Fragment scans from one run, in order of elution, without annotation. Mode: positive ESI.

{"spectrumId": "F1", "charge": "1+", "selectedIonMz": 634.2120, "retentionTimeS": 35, "m_z": [109.0299, 120.0818, 127.0401, 138.0550, 139.0405, 152.0727, 166.0524, 166.0879, 167.0543, 194.0480, 196.0632, 203.0720, 208.0610, 230.0847, 258.0799, 276.0908, 277.0845, 286.0736, 289.0847, 303.1012, 304.0830, 313.0838, 314.0703, 315.0741, 317.0807, 328.0836, 331.0956, 332.0825, 345.0787, 346.0988, 347.0997, 359.0939, 364.1085, 373.0739, 387.0902, 405.0999], "ab": [7, 19, 10, 51, 9, 31, 100, 9, 6, 8, 25, 8, 91, 9, 28, 28, 9, 9, 10, 8, 9, 8, 29, 7, 33, 7, 9, 35, 9, 29, 7, 23, 10, 10, 22, 13]}

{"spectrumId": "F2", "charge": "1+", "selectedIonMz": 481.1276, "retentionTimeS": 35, "m_z": [83.9831, 110.0608, 137.0615, 138.0550, 139.0407, 139.0596, 140.0698, 140.9119, 150.0565, 155.0354, 166.0501, 166.9319, 167.0546, 177.0561, 194.0464, 207.0841, 219.0213, 220.0442, 237.0315, 238.0548, 282.1665], "ab": [5, 17, 5, 82, 7, 6, 46, 5, 7, 23, 100, 6, 6, 11, 6, 6, 10, 7, 8, 12, 6]}

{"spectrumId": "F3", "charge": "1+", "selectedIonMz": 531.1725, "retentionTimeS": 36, "m_z": [112.0369, 160.0392, 166.0520, 188.0322, 204.0633, 205.0696, 229.0621, 259.0690, 260.0757, 277.0512, 277.0842, 278.0830], "ab": [16, 6, 8, 12, 70, 8, 9, 46, 9, 6, 100, 15]}

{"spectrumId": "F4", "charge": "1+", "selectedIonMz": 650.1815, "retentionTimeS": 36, "m_z": [166.0523, 185.0452, 231.0478, 259.0732, 277.0794, 396.0433, 396.0906, 397.0937], "ab": [5, 7, 49, 6, 11, 4, 100, 20]}

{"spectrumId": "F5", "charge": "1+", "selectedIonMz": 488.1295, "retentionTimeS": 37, "m_z": [94.0273, 112.0369, 138.0563, 164.0179, 166.0518, 188.0344, 204.0631, 205.0693, 247.0728, 259.0684, 260.0736, 277.0791, 278.0866], "ab": [8, 30, 4, 7, 7, 11, 100, 12, 8, 43, 5, 72, 9]}

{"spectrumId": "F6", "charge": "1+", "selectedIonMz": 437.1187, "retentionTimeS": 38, "m_z": [110.0602, 125.0611, 130.9836, 138.0550, 139.0388, 144.9976, 149.0242, 152.0706, 166.0500, 167.0556, 175.0773, 177.0343, 196.9949, 197.0149, 202.0449, 203.0703, 207.1048, 208.0610, 215.0261, 216.0691, 219.0205, 230.0845, 239.0058, 244.0646, 245.0012, 250.9707, 258.0800, 263.0109, 264.9819, 276.0857, 277.0894, 282.9922, 286.0742, 303.1017, 314.0702, 359.0908], "ab": [18, 7, 10, 50, 23, 30, 6, 24, 100, 9, 7, 6, 8, 8, 15, 21, 7, 23, 13, 9, 8, 11, 7, 11, 11, 9, 21, 10, 26, 12, 12, 20, 8, 7, 11, 6]}

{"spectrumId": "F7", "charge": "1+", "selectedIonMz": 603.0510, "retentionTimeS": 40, "m_z": [155.0017, 157.0174, 173.0121, 175.0278, 182.9960, 186.9913, 201.0070, 205.0020, 219.0178, 220.0215, 226.9859, 237.0281, 244.9967, 246.0002, 263.0072, 264.0106, 281.0173, 281.1490, 371.0288, 397.0078, 415.0184, 416.0219, 433.0302], "ab": [9, 6, 13, 10, 6, 12, 47, 7, 70, 5, 7, 11, 69, 6, 100, 8, 4, 9, 8, 4, 41, 8, 6]}

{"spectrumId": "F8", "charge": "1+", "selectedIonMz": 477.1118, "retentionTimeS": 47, "m_z": [161.0210, 162.0255, 193.0494, 234.0397, 330.1014, 331.0848, 340.0806, 368.0797, 404.0954, 405.0986, 477.1179], "ab": [73, 4, 6, 10, 16, 27, 20, 5, 100, 29, 14]}

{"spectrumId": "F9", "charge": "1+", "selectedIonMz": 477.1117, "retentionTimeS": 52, "m_z": [161.0210, 162.0264, 234.0374, 266.0631, 330.0958, 331.0853, 340.0859, 404.0949, 405.0970], "ab": [100, 9, 43, 17, 5, 15, 12, 46, 12]}

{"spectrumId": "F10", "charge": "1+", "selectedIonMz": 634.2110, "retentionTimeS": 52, "m_z": [110.0614, 127.0400, 138.0549, 139.0409, 152.0727, 166.0500, 167.0543, 196.0623, 203.0722, 208.0606, 209.0666, 230.0838, 234.0425, 258.0756, 259.0617, 263.0953, 271.0754, 276.0909, 286.0735, 290.1060, 291.0908, 299.0693, 304.0851, 314.0646, 317.0772, 331.0972, 332.0818, 335.0938, 346.0907, 349.1093, 364.1103, 373.0694, 382.1135, 387.0908, 405.0992, 419.1132], "ab": [12, 7, 51, 16, 21, 100, 10, 7, 11, 61, 12, 6, 7, 29, 6, 13, 7, 19, 11, 13, 24, 11, 13, 26, 36, 12, 13, 14, 29, 12, 17, 7, 20, 14, 6, 8]}

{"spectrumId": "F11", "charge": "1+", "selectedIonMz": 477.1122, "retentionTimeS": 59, "m_z": [147.0453, 161.0211, 234.0394, 239.0261, 266.0635, 267.0689, 326.0662, 330.0980, 331.0830, 340.0873, 342.0991, 345.6609, 386.0909, 403.1150, 404.0944, 405.1001, 422.3681, 441.0968, 477.1154], "ab": [6, 39, 15, 5, 100, 13, 5, 6, 5, 4, 6, 4, 6, 5, 59, 11, 4, 7, 7]}

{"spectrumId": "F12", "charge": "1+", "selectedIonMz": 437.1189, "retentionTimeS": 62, "m_z": [110.0600, 111.0453, 123.0453, 138.0550, 139.0390, 147.0454, 152.0725, 163.0392, 166.0500, 167.0538, 175.0774, 194.0477, 203.0734, 208.0609, 216.0690, 230.0849, 237.0077, 239.0260, 255.0221, 258.0764, 276.0858, 301.1015, 393.0565, 429.0760], "ab": [13, 5, 7, 42, 16, 4, 7, 34, 100, 11, 4, 6, 7, 9, 7, 6, 8, 5, 6, 10, 11, 10, 5, 4]}

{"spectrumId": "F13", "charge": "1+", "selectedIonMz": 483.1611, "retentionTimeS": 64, "m_z": [75.0450, 136.0410, 138.0569, 140.0698, 143.0333, 152.0727, 163.0407, 166.0519, 168.0671, 178.0526, 188.0729, 196.0605, 202.0497, 203.0718, 208.0641, 224.0555, 230.0845, 234.0417, 238.0710, 243.0792, 244.0620, 258.0756, 271.0755, 274.2822, 286.0736, 290.1067, 299.0691, 322.0950, 327.0673, 331.0962, 359.0939, 363.1237, 364.1061, 387.0905, 405.0997, 456.0257], "ab": [13, 8, 55, 23, 7, 29, 9, 27, 10, 8, 8, 100, 9, 9, 8, 44, 23, 8, 56, 8, 7, 46, 26, 7, 10, 7, 20, 12, 34, 13, 25, 7, 9, 27, 28, 7]}

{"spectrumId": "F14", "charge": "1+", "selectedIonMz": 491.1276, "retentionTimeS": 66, "m_z": [160.0391, 161.0211, 163.0411, 192.0645, 294.0777, 311.0719, 312.0879, 330.1008, 340.0798, 341.0818, 368.0740, 369.0824, 385.1074, 386.0854, 403.1170, 417.1355, 418.1112, 419.1163, 441.0963, 491.1273], "ab": [19, 25, 12, 6, 16, 5, 12, 21, 100, 20, 23, 5, 5, 20, 6, 14, 89, 19, 7, 34]}

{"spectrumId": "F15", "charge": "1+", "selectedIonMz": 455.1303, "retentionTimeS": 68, "m_z": [96.0453, 110.0601, 111.0454, 122.0613, 138.0550, 139.0390, 139.0607, 140.0706, 152.0344, 152.0727, 166.0500, 167.0557, 178.0522, 196.0604, 197.0657, 203.0734, 208.0612, 216.0691, 237.0106, 244.0642, 258.0756, 276.0865, 286.0745, 294.0944, 295.1027, 304.0863, 332.0809], "ab": [9, 16, 6, 6, 100, 11, 6, 13, 9, 9, 74, 7, 6, 20, 5, 8, 13, 6, 6, 6, 13, 9, 7, 77, 7, 12, 7]}

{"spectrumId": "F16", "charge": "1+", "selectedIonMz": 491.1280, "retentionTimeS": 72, "m_z": [160.0394, 161.0226, 248.0550, 294.0778, 311.0718, 312.0884, 340.0795, 341.0835, 342.0967, 353.0776, 368.0732, 385.1075, 386.0930, 403.1172, 417.1273, 418.1109, 419.1143, 441.0975, 473.1218, 491.1284], "ab": [16, 5, 5, 14, 14, 14, 92, 17, 5, 4, 22, 4, 13, 6, 22, 100, 24, 11, 8, 32]}

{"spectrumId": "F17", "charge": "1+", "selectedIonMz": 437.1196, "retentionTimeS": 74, "m_z": [110.0601, 122.0614, 123.0441, 138.0551, 139.0390, 152.0707, 166.0500, 167.0533, 175.0757, 203.0705, 208.0634, 230.0809, 244.0640, 258.0758, 276.0856, 314.0703], "ab": [13, 4, 5, 43, 16, 7, 100, 9, 7, 10, 8, 7, 4, 15, 8, 4]}

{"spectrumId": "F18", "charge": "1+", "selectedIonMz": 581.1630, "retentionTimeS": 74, "m_z": [89.0112, 104.0866, 110.0611, 127.0400, 138.0549, 150.0573, 166.0500, 194.0464, 203.0716, 207.9419, 230.0841, 258.0783, 271.0744, 285.0919, 317.0816], "ab": [5, 5, 8, 11, 45, 6, 100, 9, 6, 6, 8, 11, 7, 7, 7]}

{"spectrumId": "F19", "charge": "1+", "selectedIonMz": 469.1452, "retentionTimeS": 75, "m_z": [110.0601, 111.0443, 138.0551, 139.0583, 140.0682, 152.0708, 166.0500, 167.0535, 175.0758, 196.0607, 203.0704, 208.0606, 216.0662, 230.0817, 243.0804, 244.0601, 258.0760, 259.0842, 276.0854, 285.0916, 286.0748, 289.0870, 290.1033, 299.0656, 304.0861, 313.0813, 314.0709, 317.0767, 318.0996, 327.0668, 328.0826, 331.0935, 332.0824, 346.0919, 359.0879, 387.0824], "ab": [15, 6, 100, 9, 21, 27, 75, 6, 8, 12, 19, 40, 10, 14, 6, 7, 38, 7, 14, 7, 8, 6, 15, 9, 6, 7, 11, 16, 6, 7, 7, 9, 9, 7, 8, 7]}

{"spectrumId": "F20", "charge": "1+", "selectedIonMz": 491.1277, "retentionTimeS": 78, "m_z": [147.0453, 156.0788, 160.0385, 161.0232, 232.9312, 243.0365, 244.0194, 248.0563, 340.0851, 342.0972, 368.0784, 385.1073, 403.1170, 418.1110, 419.1244, 441.0995, 442.1006, 491.1285], "ab": [5, 5, 7, 20, 5, 4, 4, 6, 25, 7, 5, 5, 9, 100, 21, 32, 5, 49]}

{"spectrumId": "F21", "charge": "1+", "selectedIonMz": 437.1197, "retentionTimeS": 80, "m_z": [110.0602, 138.0550, 139.0392, 140.0701, 149.0252, 166.0500, 167.0533, 175.0753, 194.0476, 203.0702, 258.0761, 276.0909], "ab": [15, 48, 12, 5, 4, 100, 9, 5, 5, 10, 9, 6]}

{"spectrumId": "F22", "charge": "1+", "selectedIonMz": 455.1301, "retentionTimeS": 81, "m_z": [96.0454, 110.0602, 111.0453, 138.0550, 139.0392, 139.0607, 140.0705, 152.0361, 152.0729, 166.0500, 167.0555, 178.0526, 196.0605, 203.0705, 208.0611, 258.0801, 276.0903, 286.0743, 304.0813, 332.0821, 359.0946], "ab": [8, 17, 8, 100, 11, 7, 11, 6, 7, 72, 7, 7, 19, 10, 11, 11, 8, 6, 13, 5, 5]}

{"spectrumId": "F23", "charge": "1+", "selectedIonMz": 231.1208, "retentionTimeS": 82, "m_z": [84.9598, 86.0972, 102.9707, 125.0965, 158.9302, 164.0361, 166.0515, 173.0983, 174.1296, 176.9385, 186.1146, 191.0340, 194.9515, 204.9335, 208.9582, 214.9203, 222.9464, 226.9686, 231.1203], "ab": [14, 2, 2, 2, 7, 2, 1, 2, 3, 10, 3, 3, 5, 13, 5, 3, 2, 2, 100]}

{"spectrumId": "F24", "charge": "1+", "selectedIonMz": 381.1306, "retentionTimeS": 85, "m_z": [110.0601, 138.0550, 139.0405, 139.0599, 166.0525, 185.0454, 219.0766, 258.0757], "ab": [20, 100, 7, 10, 8, 7, 21, 14]}

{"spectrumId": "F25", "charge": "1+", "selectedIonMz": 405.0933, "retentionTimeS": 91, "m_z": [110.0610, 138.0549, 166.0500, 167.0553, 194.0451, 230.0854, 244.0630, 258.0785], "ab": [9, 37, 100, 9, 11, 6, 9, 5]}

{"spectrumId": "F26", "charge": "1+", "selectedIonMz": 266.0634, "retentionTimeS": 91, "m_z": [84.9598, 86.0972, 120.0809, 121.0857, 134.0606, 135.0433, 136.0621, 147.0457, 166.0523, 178.0526, 179.0318, 190.0492, 204.1047, 220.9101, 233.1675, 244.8895, 266.0633], "ab": [23, 5, 100, 16, 5, 16, 26, 19, 20, 6, 73, 9, 15, 13, 6, 11, 70]}

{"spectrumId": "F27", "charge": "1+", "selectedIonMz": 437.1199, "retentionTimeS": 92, "m_z": [110.0601, 111.0453, 122.0613, 123.0442, 138.0550, 139.0389, 139.0604, 149.0254, 166.0500, 167.0534, 194.0452, 208.0638, 226.0743, 230.0847, 258.0757], "ab": [15, 4, 4, 5, 55, 14, 4, 4, 100, 12, 6, 4, 4, 4, 5]}

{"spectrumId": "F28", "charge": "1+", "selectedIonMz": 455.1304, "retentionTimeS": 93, "m_z": [96.0455, 110.0614, 111.0454, 138.0550, 139.0390, 152.0728, 163.0391, 166.0500, 167.0559, 175.0782, 178.0525, 196.0606, 203.0701, 208.0605, 216.0694, 230.0817, 237.0111, 244.0645, 255.0177, 258.0756, 259.0852, 273.0289, 276.0859, 286.0751, 290.1072, 304.0805, 346.0977], "ab": [7, 19, 8, 100, 14, 8, 16, 73, 8, 9, 6, 13, 13, 15, 8, 15, 21, 10, 25, 26, 7, 19, 12, 6, 9, 15, 6]}

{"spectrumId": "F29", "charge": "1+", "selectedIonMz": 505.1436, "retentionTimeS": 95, "m_z": [86.0971, 147.8831, 160.0277, 160.0389, 163.0389, 166.0518, 234.9703, 248.0551, 251.9739, 252.9815, 270.9906, 290.2956, 323.0794, 329.1140, 340.0847, 367.0892, 395.0888, 409.8962, 417.1331, 423.0837, 424.0906, 427.1175, 437.1000, 455.1068, 456.1175, 473.1235, 505.1409], "ab": [6, 5, 5, 33, 79, 6, 8, 8, 8, 8, 6, 5, 7, 7, 12, 43, 6, 5, 13, 8, 11, 11, 19, 100, 27, 10, 88]}

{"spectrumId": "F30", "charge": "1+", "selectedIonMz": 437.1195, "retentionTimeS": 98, "m_z": [110.0601, 123.0443, 138.0550, 139.0390, 163.0412, 164.0167, 166.0500, 167.0536, 194.0453, 258.0770], "ab": [14, 4, 49, 18, 8, 11, 100, 10, 5, 4]}

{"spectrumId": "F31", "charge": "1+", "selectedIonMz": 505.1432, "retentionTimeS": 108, "m_z": [147.0455, 160.0371, 163.0409, 235.0507, 244.9597, 248.0554, 294.0794, 322.0726, 329.1142, 340.0808, 367.0898, 368.0871, 385.0999, 413.1027, 417.1276, 418.1336, 423.0808, 427.1162, 437.1027, 441.0909, 455.1054, 456.1186, 473.1248, 487.1414, 505.1400], "ab": [8, 36, 9, 5, 5, 9, 4, 8, 5, 34, 44, 6, 32, 5, 80, 20, 10, 14, 8, 35, 100, 26, 18, 23, 44]}

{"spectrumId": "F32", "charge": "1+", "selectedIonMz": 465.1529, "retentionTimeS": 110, "m_z": [75.0450, 120.0821, 137.0243, 139.0407, 140.0704, 147.0451, 163.0413, 166.0512, 181.0387, 195.0109, 196.0626, 258.0786, 262.1111, 267.0792, 272.0627, 272.0951, 285.0885, 286.0721, 287.0801, 288.0892, 296.0846, 299.1075, 300.0870, 301.0969, 302.1036, 312.0812, 313.0847, 318.0960, 327.0987, 345.1146, 355.0956, 370.0859, 373.1085, 401.1033, 433.1306, 447.3525], "ab": [23, 5, 8, 34, 16, 9, 7, 13, 7, 100, 8, 7, 6, 6, 6, 27, 5, 8, 6, 5, 5, 15, 38, 24, 8, 5, 11, 28, 26, 17, 6, 23, 9, 6, 16, 5]}

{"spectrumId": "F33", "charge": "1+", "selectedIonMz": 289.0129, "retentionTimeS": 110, "m_z": [84.9598, 90.9775, 102.9703, 104.0706, 114.0914, 120.9821, 129.1036, 142.0864, 150.9914, 160.0374, 247.9859, 248.0527, 248.9961, 249.0573, 265.9968, 267.0039], "ab": [100, 6, 20, 27, 14, 6, 5, 9, 8, 10, 24, 60, 5, 12, 45, 5]}

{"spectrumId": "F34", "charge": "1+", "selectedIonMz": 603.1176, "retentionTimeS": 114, "m_z": [119.0493, 147.0441, 148.0476, 160.0368, 169.0261, 231.0112, 232.0140, 248.0529, 249.0562, 270.0278, 287.0541, 294.0288, 312.0382, 336.0385, 377.0491, 378.0504, 380.0956], "ab": [4, 40, 8, 7, 14, 32, 4, 100, 21, 7, 7, 9, 6, 4, 13, 7, 17]}

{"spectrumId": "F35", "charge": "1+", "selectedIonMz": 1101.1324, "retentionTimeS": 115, "m_z": [91.0543, 119.0492, 147.0441, 148.0475, 158.9966, 177.0071, 221.0135, 239.0229, 257.0331, 287.0229, 295.0488, 297.0274, 393.0126, 411.0236, 429.0337, 454.9982], "ab": [4, 10, 100, 9, 5, 7, 6, 17, 10, 4, 4, 6, 5, 12, 8, 5]}

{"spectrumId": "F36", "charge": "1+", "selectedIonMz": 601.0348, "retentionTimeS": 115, "m_z": [100.9911, 112.9910, 119.0491, 131.0016, 132.9809, 147.0441, 148.0475, 149.0123, 150.9914, 158.9966, 160.0373, 169.0261, 177.0071, 178.0500, 187.0278, 190.9862, 202.9852, 207.0179, 208.9965, 220.9940, 221.0163, 231.0111, 239.0235, 248.0529, 257.0332, 264.9865, 282.9971, 297.0274, 322.9917, 377.0481, 436.9878, 454.9981, 456.0007], "ab": [4, 7, 10, 14, 6, 100, 9, 10, 19, 13, 4, 10, 17, 5, 5, 4, 5, 6, 5, 7, 5, 20, 19, 65, 11, 23, 10, 5, 4, 9, 10, 29, 5]}

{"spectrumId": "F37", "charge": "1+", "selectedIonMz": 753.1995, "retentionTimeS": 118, "m_z": [185.0423, 194.0451, 218.0423, 231.0480, 380.0954, 381.0984, 396.0902], "ab": [13, 4, 8, 4, 100, 19, 7]}

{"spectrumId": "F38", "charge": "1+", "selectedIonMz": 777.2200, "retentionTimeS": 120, "m_z": [110.0601, 123.0440, 137.0471, 138.0552, 153.0544, 166.0500, 167.0534, 181.0370, 194.0448, 195.0483, 196.0605, 197.0638, 212.0554, 224.0555, 225.0594, 242.0659], "ab": [5, 5, 5, 4, 6, 89, 8, 12, 100, 11, 60, 6, 38, 95, 11, 21]}

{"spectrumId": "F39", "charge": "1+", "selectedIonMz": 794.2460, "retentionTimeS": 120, "m_z": [153.0544, 166.0499, 181.0369, 194.0449, 196.0605, 197.0639, 212.0554, 224.0555, 225.0592, 242.0659, 243.0691], "ab": [5, 18, 11, 20, 63, 6, 12, 100, 13, 49, 6]}

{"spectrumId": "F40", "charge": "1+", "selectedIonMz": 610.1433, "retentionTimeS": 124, "m_z": [110.0601, 118.0864, 138.0550, 145.0285, 166.0500, 167.0536, 177.0547, 178.0584, 194.0446], "ab": [13, 4, 45, 25, 81, 9, 100, 12, 7]}

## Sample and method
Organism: Zea mays
Acquired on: Q-Exactive
Preparation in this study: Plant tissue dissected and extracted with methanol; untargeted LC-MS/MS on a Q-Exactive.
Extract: methanol
Material: corn plant tissue
Treatment: untreated control
Data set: Corn-Bacillus Interaction V
